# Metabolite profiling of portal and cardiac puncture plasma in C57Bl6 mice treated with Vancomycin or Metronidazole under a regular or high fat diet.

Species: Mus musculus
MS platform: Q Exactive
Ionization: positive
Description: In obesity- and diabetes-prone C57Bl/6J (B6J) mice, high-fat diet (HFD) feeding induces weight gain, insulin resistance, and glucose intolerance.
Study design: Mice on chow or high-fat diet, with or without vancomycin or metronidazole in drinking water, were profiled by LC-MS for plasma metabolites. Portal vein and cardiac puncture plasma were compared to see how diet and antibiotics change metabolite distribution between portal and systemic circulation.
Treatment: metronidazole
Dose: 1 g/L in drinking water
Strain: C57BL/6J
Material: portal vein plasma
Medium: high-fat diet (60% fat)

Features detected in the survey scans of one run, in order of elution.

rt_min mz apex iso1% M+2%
5.41 144.981 8.2e5 - -
5.41 173.077 2.1e5 - -
5.41 537.878 1.6e5 - -
5.41 220.062 7.0e5 8 -
5.41 460.309 1.9e5 30 -
5.41 296.043 3.0e5 - -
5.41 457.322 1.9e5 46 -
5.42 158.026 1.1e6 - -
5.42 646.952 3.9e5 17 -
5.42 267.135 3.8e5 12 -
5.42 222.078 3.6e5 14 -
5.42 537.377 2.5e5 - -
5.42 173.128 1.1e6 9 -
5.42 80.020 7.9e5 - -
5.42 342.137 6.8e5 - -
5.42 144.008 4.2e5 - -
5.42 130.049 3.4e5 - -
5.42 726.504 2.9e5 93 -
5.42 125.095 2.7e5 - -
5.42 162.075 2.6e5 - -
5.42 86.096 2.5e5 - -
5.42 180.086 2.4e5 - -
5.42 126.054 1.6e5 - -
5.43 215.092 1.7e6 4 -
5.43 216.084 7.0e5 - -
5.43 490.349 2.2e5 85 -
5.43 219.009 1.3e6 3 -
5.43 223.964 4.6e5 - -
5.44 323.001 5.3e5 8 14
5.44 114.091 2.5e5 - -
5.44 81.025 2.0e5 - -
5.44 202.982 2.0e5 - -
5.44 120.011 1.1e6 4 6
5.44 122.026 5.9e5 - -
5.44 617.931 3.2e5 43 -
5.45 181.052 9.4e5 7 -
5.45 183.112 6.4e5 11 -
5.45 226.109 4.0e5 10 6
5.45 186.075 3.0e5 - -
5.45 222.096 1.2e6 9 -
5.46 204.086 1.2e6 11 -
5.46 617.429 4.6e5 30 -
5.46 312.128 5.5e5 15 -
5.46 543.719 2.0e5 88 -
5.46 708.141 1.2e6 37 18
5.46 697.483 4.2e5 74 -
5.47 133.071 1.6e5 - -
5.47 214.084 2.4e5 - -
5.47 112.050 2.2e5 - -
5.47 698.486 1.6e5 - -
5.48 226.081 1.2e6 10 -
5.48 588.410 3.1e5 - -
5.48 524.371 2.6e5 90 -
5.48 155.053 2.1e5 - -
5.48 79.023 7.3e5 - -
5.48 140.106 2.7e5 - -
5.49 775.539 5.3e5 - -
5.49 138.054 1.8e5 - -
5.49 402.267 1.8e5 23 -
5.49 508.356 1.6e5 22 -
5.50 781.586 2.8e5 - -
5.50 588.911 2.3e5 43 -
5.50 774.536 1.2e6 - -
5.50 668.463 3.8e5 83 -
5.50 217.153 2.1e5 - -
5.50 772.520 1.7e5 43 -
5.50 86.282 1.6e5 - -
5.50 616.172 1.5e5 - -
5.50 183.085 1.8e5 - -
5.51 762.536 2.5e5 43 -
5.51 788.515 2.2e5 56 -
5.53 344.225 1.8e6 15 4
5.53 790.531 1.6e6 50 -
5.53 327.199 2.6e5 19 -
5.54 749.018 1.8e5 - -
5.54 792.546 2.0e6 48 18
5.54 724.521 1.7e6 51 -
5.55 387.355 1.8e5 - -
5.55 360.336 1.0e6 25 29
5.55 136.061 2.0e5 - -
5.56 267.153 4.8e5 12 -
5.56 505.024 2.5e5 99 -
5.57 244.077 1.6e6 9 -
5.57 782.598 7.8e5 50 -
5.57 388.391 3.8e5 37 -
5.57 428.246 2.9e5 21 -
5.57 559.389 2.0e5 29 -
5.57 85.393 1.8e5 - -
5.57 385.086 2.3e6 17 9
5.57 639.442 3.0e5 82 -
5.57 558.394 1.8e5 90 -
5.58 762.499 2.3e5 48 -
5.58 754.567 1.7e6 47 18
5.58 719.496 2.7e5 87 -
5.58 84.945 2.6e5 - -
5.58 84.943 1.8e5 - -
5.58 750.536 2.4e6 47 -
5.58 780.581 7.0e5 - -
5.58 485.676 2.1e5 - -
5.60 728.552 4.7e5 47 -
5.60 332.307 2.7e5 - -
5.60 539.381 2.1e5 - -
5.61 738.500 2.2e5 43 -
5.61 474.203 1.6e5 28 -
5.61 726.537 4.7e5 49 -
5.61 342.370 1.9e5 26 -
5.62 700.521 4.6e5 43 -
5.62 745.493 3.3e5 44 12
5.62 141.000 3.9e5 - -
5.63 758.598 4.3e5 57 -
5.63 307.163 2.2e5 17 -
5.63 276.068 2.0e5 - -
5.63 742.532 1.9e6 45 -
5.64 366.289 5.0e5 26 -
5.64 539.047 2.1e5 - -
5.64 173.091 3.7e5 - -
5.65 185.127 5.2e5 11 -
5.65 74.096 2.3e6 - -
5.65 610.421 2.5e5 74 -
5.65 760.613 1.9e5 56 -
5.65 368.286 1.8e5 - -
5.66 730.568 1.6e6 43 -
5.66 581.329 3.0e5 - -
5.66 516.298 1.7e5 - -
5.66 348.323 1.8e5 34 -
5.66 530.369 1.7e5 - -
5.66 450.314 1.6e5 41 -
5.66 732.583 6.0e5 47 17
5.66 573.403 1.7e5 56 -
5.67 716.516 2.3e6 42 27
5.67 690.475 3.7e5 67 -
5.67 428.186 2.9e5 17 -
5.67 80.024 1.2e6 - -
5.67 270.314 4.1e5 19 -
5.67 520.034 2.8e5 - -
5.67 319.136 1.8e5 - -
5.68 226.142 5.6e5 - -
5.68 702.537 3.3e5 46 -
5.68 677.241 3.2e5 42 14
5.69 519.699 3.4e5 13 -
5.69 704.552 2.9e5 39 12
5.69 571.425 2.0e5 - -
5.69 573.068 1.6e5 - -
5.70 74.096 2.5e6 - -
5.70 661.456 2.8e5 34 -
5.71 254.158 3.0e5 - -
5.71 500.352 2.9e5 - -
5.71 74.096 2.6e6 - -
5.71 340.355 1.5e6 25 2
5.72 81.017 2.5e6 - -
5.72 374.339 3.5e5 27 -
5.72 500.686 2.5e5 46 -
5.72 581.402 1.6e5 80 -
5.73 468.438 4.0e5 32 -
5.73 553.722 2.5e5 89 -
5.73 661.957 2.2e5 - -
5.73 742.011 1.6e5 - -
5.73 262.178 3.6e5 - -
5.74 361.271 3.1e5 28 -
5.75 74.096 2.7e6 - -
5.75 81.017 2.4e6 - -
5.75 157.060 3.8e5 - -
5.75 335.092 2.8e5 16 -
5.76 130.158 1.7e6 - -
5.76 122.096 3.5e5 14 -
5.76 417.072 1.6e5 23 -
5.77 314.339 2.0e5 - -
5.77 632.434 2.0e5 44 -
5.77 481.005 1.6e5 71 -
5.78 368.422 2.3e6 27 4
5.78 534.709 2.6e5 - -
5.78 712.488 2.6e5 81 -
5.78 440.407 7.4e5 30 -
5.78 496.216 2.6e5 - -
5.79 130.158 2.3e6 - -
5.79 346.308 1.5e6 22 -
5.79 312.324 3.4e5 - -
5.80 112.050 4.4e5 - -
5.80 258.107 4.0e5 14 -
5.80 534.375 3.1e5 - -
5.80 615.175 3.1e5 44 -
5.80 517.194 2.3e5 - -
5.81 228.267 9.0e5 18 -
5.81 516.191 8.7e5 - -
5.81 173.091 8.7e5 6 -
5.81 155.081 1.8e5 - -
5.82 166.071 1.1e6 - -
5.82 80.024 9.9e5 - -
5.82 342.370 9.1e5 22 -
5.82 416.282 1.6e5 - -
5.82 587.743 1.6e5 85 -
5.83 340.391 4.8e5 24 -
5.83 593.438 1.9e5 86 -
5.83 388.251 1.6e6 17 3
5.83 372.241 1.8e5 28 -
5.84 683.467 2.2e5 - -
5.84 358.225 1.6e5 29 -
5.85 166.071 2.3e6 7 -
5.85 188.053 2.1e5 - -
5.85 515.027 3.0e5 77 -
5.85 683.969 1.8e5 - -
5.85 763.522 1.6e5 74 -
5.86 139.049 1.7e6 6 -
5.86 116.106 1.6e5 - -
5.86 258.277 4.4e5 19 -
5.86 568.396 2.1e5 119 -
5.87 472.272 6.8e5 25 4
5.87 242.283 2.7e5 18 -
5.87 186.221 2.5e5 - -
5.87 337.210 1.9e5 - -
5.87 500.304 1.8e5 - -
5.87 312.360 4.3e5 23 -
5.88 328.318 1.8e5 - -
5.88 264.230 1.8e5 - -
5.88 211.043 1.6e5 - -
5.89 200.236 1.4e6 13 -
5.89 300.287 3.5e5 - -
5.89 318.277 2.5e5 26 -
5.89 244.077 8.7e5 8 -
5.89 203.052 6.9e5 - -
5.89 169.075 3.9e5 12 -
5.89 277.087 2.2e5 - -
5.90 549.050 2.5e5 - -
5.90 314.339 1.8e5 27 -
5.90 212.117 1.3e6 13 -
5.90 271.204 2.3e5 23 -
5.90 302.303 1.9e5 22 -
5.91 430.386 1.9e5 30 -
5.91 496.014 1.8e5 - -
5.92 348.323 5.7e5 25 -
5.92 570.116 1.6e6 26 13
5.92 245.184 9.1e5 13 -
5.92 246.093 2.3e5 - -
5.92 549.385 2.3e5 54 -
5.93 226.142 7.3e5 15 -
5.93 560.324 1.8e5 30 -
5.93 284.329 5.8e5 22 -
5.93 495.680 2.1e5 - -
5.94 530.372 1.7e5 - -
5.95 216.031 1.5e6 9 5
5.95 230.246 7.8e5 22 -
5.95 146.979 1.5e6 5 -
5.95 529.703 2.5e5 94 -
5.95 615.450 1.7e5 81 -
5.95 185.102 1.6e5 - -
5.96 231.169 1.9e6 10 -
5.96 163.132 6.5e5 - -
5.96 331.037 4.1e5 - -
5.96 402.355 1.6e5 28 -
5.96 369.136 1.6e5 19 -
5.97 278.246 6.6e5 22 -
5.97 100.111 2.5e5 - -
5.97 474.253 2.1e5 - -
5.97 583.072 1.8e5 94 -
5.98 172.205 2.1e5 - -
5.98 144.981 2.3e6 - -
5.98 339.204 5.7e5 19 -
5.98 314.303 2.2e5 - -
5.99 705.480 1.7e5 63 -
6.00 218.047 1.5e6 8 4
6.01 124.086 3.9e5 - -
6.01 129.065 2.6e5 - -
6.01 87.055 2.6e5 - -
6.01 509.157 1.1e6 20 5
6.02 563.724 2.0e5 95 -
6.02 282.047 2.0e5 - -
6.03 81.017 1.5e6 - -
6.03 145.169 3.4e5 - -
6.03 630.165 3.1e5 34 -
6.03 113.053 3.0e5 - -
6.03 182.189 2.2e5 23 -
6.03 353.220 1.8e6 24 4
6.03 186.221 4.3e5 13 -
6.03 510.690 2.0e5 - -
6.04 465.811 1.1e6 13 96
6.04 463.813 3.9e5 17 -
6.04 81.017 1.4e6 - -
6.04 202.215 6.1e5 17 -
6.04 198.184 4.6e5 - -
6.04 469.807 3.3e5 - -
6.05 773.154 5.5e5 30 19
6.05 171.185 4.3e5 - -
6.05 167.153 3.0e5 - -
6.05 139.020 2.5e5 - -
6.05 96.769 2.1e5 - -
6.05 231.115 6.3e5 - -
6.05 195.148 3.2e5 - -
6.06 409.063 9.7e5 17 5
6.06 391.072 2.1e5 - -
6.06 579.212 1.6e5 - -
6.06 306.240 2.0e5 - -
6.06 162.075 1.7e5 - -
6.06 597.747 1.7e5 103 -
6.06 676.459 1.6e5 - -
6.06 295.285 5.7e5 - -
6.06 342.137 4.2e5 - -
6.06 425.037 3.7e5 - -
6.06 135.101 2.5e5 - -
6.06 510.355 2.3e5 - -
6.06 173.200 2.0e5 - -
6.06 285.186 1.9e5 - -
6.06 180.086 1.9e5 - -
6.06 297.282 1.8e5 - -
6.07 302.212 2.3e6 21 6
6.07 171.148 4.7e5 - -
6.07 139.122 3.7e5 - -
6.07 364.118 2.5e5 - -
6.08 245.073 2.3e5 - -
6.08 544.379 2.2e5 84 -
6.08 637.463 1.6e5 78 -
6.09 433.281 3.1e5 - -
6.09 319.220 2.9e5 21 -
6.10 202.052 5.2e5 - -
6.10 124.086 4.9e5 - -
6.10 437.233 1.8e5 22 -
6.10 432.277 1.4e6 - -
6.11 300.197 1.8e6 15 4
6.11 430.227 9.2e5 17 -
6.11 118.085 7.1e5 7 -
6.12 274.089 3.7e5 14 -
6.12 628.324 3.6e5 41 -
6.12 300.287 3.5e5 18 -
6.12 477.167 2.6e5 - -
6.12 364.118 1.6e5 - -
6.13 254.210 1.8e6 15 -
6.13 228.096 9.4e5 - -
6.13 525.031 2.5e5 11 -
6.13 223.106 1.9e6 11 -
6.13 250.078 9.5e5 - -
6.13 206.080 1.8e5 - -
6.14 173.106 8.8e5 11 -
6.14 101.070 4.5e5 - -
6.14 245.088 1.9e5 - -
6.14 516.299 1.2e6 25 5
6.14 521.254 2.3e5 34 -
6.14 292.225 1.9e5 - -
6.14 544.330 1.8e5 - -
6.15 173.077 3.5e5 - -
6.15 276.197 2.2e5 14 -
6.16 102.127 4.9e5 6 -
6.17 81.017 1.3e6 - -
6.17 124.075 4.6e5 12 -
6.17 144.174 2.8e5 - -
6.17 274.181 1.0e6 - -
6.18 365.103 1.1e6 - -
6.18 86.060 7.0e5 - -
6.18 132.047 1.9e5 - -
6.18 525.366 1.9e5 55 -
6.18 79.023 3.4e5 - -
6.18 353.097 2.2e5 - -
6.18 126.021 2.4e6 - -
6.18 232.062 1.7e6 - -
6.18 286.153 3.1e5 - -
6.18 391.281 2.6e5 - -
6.18 183.111 2.3e5 - -
6.19 343.121 1.3e6 15 -
6.19 255.078 1.0e6 - -
6.19 354.135 6.3e5 - -
6.19 79.022 4.5e5 - -
6.19 78.045 4.3e5 - -
6.20 474.203 9.9e5 - -
6.20 189.122 9.8e5 - -
6.20 369.381 7.2e5 - -
6.21 248.073 8.7e5 - -
6.21 156.056 4.3e5 - -
6.21 282.061 1.1e6 - -
6.22 144.981 1.9e6 - -
6.22 120.056 5.9e5 - -
6.22 78.045 1.8e6 - -
6.22 144.080 1.6e6 - -
6.22 639.908 1.1e6 - -
6.22 91.053 8.0e5 - -
6.22 107.048 7.2e5 - -
6.22 118.064 2.4e6 - -
6.22 105.064 2.1e6 - -
6.23 131.060 1.6e6 - -
6.23 159.972 1.8e6 - -
6.23 77.037 1.6e6 - -
6.23 197.906 8.7e5 - -
6.24 123.060 2.1e6 - -
6.26 639.903 1.1e6 - -
6.26 408.261 7.6e5 - -
6.26 706.096 1.3e6 - -
6.27 332.060 1.6e6 - -
6.28 127.018 1.2e6 - -
6.28 580.091 9.4e5 - -
6.28 248.166 8.4e5 - -
6.28 159.973 8.3e5 - -
6.28 376.048 2.4e6 - -
6.29 773.069 7.5e5 - -
6.29 378.044 5.5e5 - -
6.29 149.999 5.1e5 - -
6.29 127.021 2.7e6 - -
6.29 626.075 2.5e6 14 -
6.29 523.045 1.4e6 - -
6.29 143.048 9.8e5 - -
6.29 130.158 9.6e5 - -
6.29 309.178 5.5e5 - -
6.29 333.124 5.4e5 - -
6.29 751.087 3.6e5 - -
